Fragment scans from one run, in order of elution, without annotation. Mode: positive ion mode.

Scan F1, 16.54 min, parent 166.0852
m/z          I(rel)
166.0832     1000
122.0921     384
121.1402     84
120.1223     27
120.0822     689
72.0785      102
58.0664      458

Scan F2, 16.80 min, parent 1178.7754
m/z          I(rel)
1178.7716    140
1144.7799    115
1111.2887    136
1110.7827    389
1076.7942    188
1043.7924    118
1042.8024    725
1008.7999    104
975.8135     85
975.3248     100
974.8069     579
940.8048     70
907.8251     83
906.8229     1000
839.8297     61
838.8347     455
770.8514     653
770.7964     48
702.8582     207
634.8704     192
566.8891     187
498.9051     134
430.9129     230
362.9248     168
227.9557     58
226.9511     264
158.9637     97
90.9758      143

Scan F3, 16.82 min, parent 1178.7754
m/z          I(rel)
1178.7721    184
1144.7874    119
1111.7900    60
1111.2910    75
1110.7845    416
1076.7928    220
1043.8021    79
1042.7974    948
1009.8130    56
1009.3129    79
1008.7997    146
975.3035     135
974.8107     640
940.8116     117
926.8246     65
906.8268     1000
838.8378     641
838.7340     68
770.8470     538
702.8573     300
634.8697     256
566.8862     225
524.2000     56
498.9050     191
430.9164     188
362.9262     133
227.9509     54
226.9504     376

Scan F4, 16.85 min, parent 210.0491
m/z          I(rel)
151.0765     243
105.9268     69
67.0367      1000

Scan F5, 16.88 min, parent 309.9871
m/z          I(rel)
241.9981     30
204.1374     33
195.9927     219
174.0130     1000

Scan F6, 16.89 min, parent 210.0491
m/z          I(rel)
210.0501     1000
193.1325     132
119.0245     11
118.9940     253
105.0320     98

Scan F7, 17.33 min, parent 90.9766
m/z          I(rel)
65.0366      341
46.9871      1000
41.0393      477

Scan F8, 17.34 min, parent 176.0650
m/z          I(rel)
176.0638     1000
131.0573     417
117.0572     552
102.0902     593
99.0456      75
81.0315      661

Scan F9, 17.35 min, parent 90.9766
m/z          I(rel)
65.0382      316
46.9874      1000

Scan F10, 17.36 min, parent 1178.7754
m/z          I(rel)
1178.7716    211
1144.7806    81
1110.7891    489
1077.7498    69
1077.2958    95
1076.7939    315
1043.7876    82
1043.3081    120
1042.7986    1000
1042.7090    96
1009.8022    116
1008.8005    382
975.8216     57
975.3034     163
974.8109     565
940.8153     169
907.8347     99
906.8270     901
872.8159     101
838.8356     546
770.8516     499
702.8618     271
634.8736     139
566.8849     143
430.9146     244
362.9293     86
226.9505     384
158.9656     106

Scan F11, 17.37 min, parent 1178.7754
m/z          I(rel)
1178.7706    196
1111.2970    95
1110.7916    278
1077.2996    83
1076.7959    318
1043.2998    92
1042.7958    638
1008.8026    204
975.8177     110
975.3072     101
974.8102     427
971.8514     61
907.8224     137
906.8246     1000
872.8282     64
838.8364     555
770.8503     557
702.8643     350
635.8789     73
634.8759     226
566.8876     188
498.8977     92
430.9107     172
371.7490     89
362.9271     101
226.9495     450
158.9648     78
90.9753      74

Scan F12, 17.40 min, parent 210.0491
m/z          I(rel)
210.0497     1000
118.9922     207
117.9870     152
62.9833      85

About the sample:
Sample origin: Homo sapiens
Acquired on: 6545 Q-TOF LC/MS
Study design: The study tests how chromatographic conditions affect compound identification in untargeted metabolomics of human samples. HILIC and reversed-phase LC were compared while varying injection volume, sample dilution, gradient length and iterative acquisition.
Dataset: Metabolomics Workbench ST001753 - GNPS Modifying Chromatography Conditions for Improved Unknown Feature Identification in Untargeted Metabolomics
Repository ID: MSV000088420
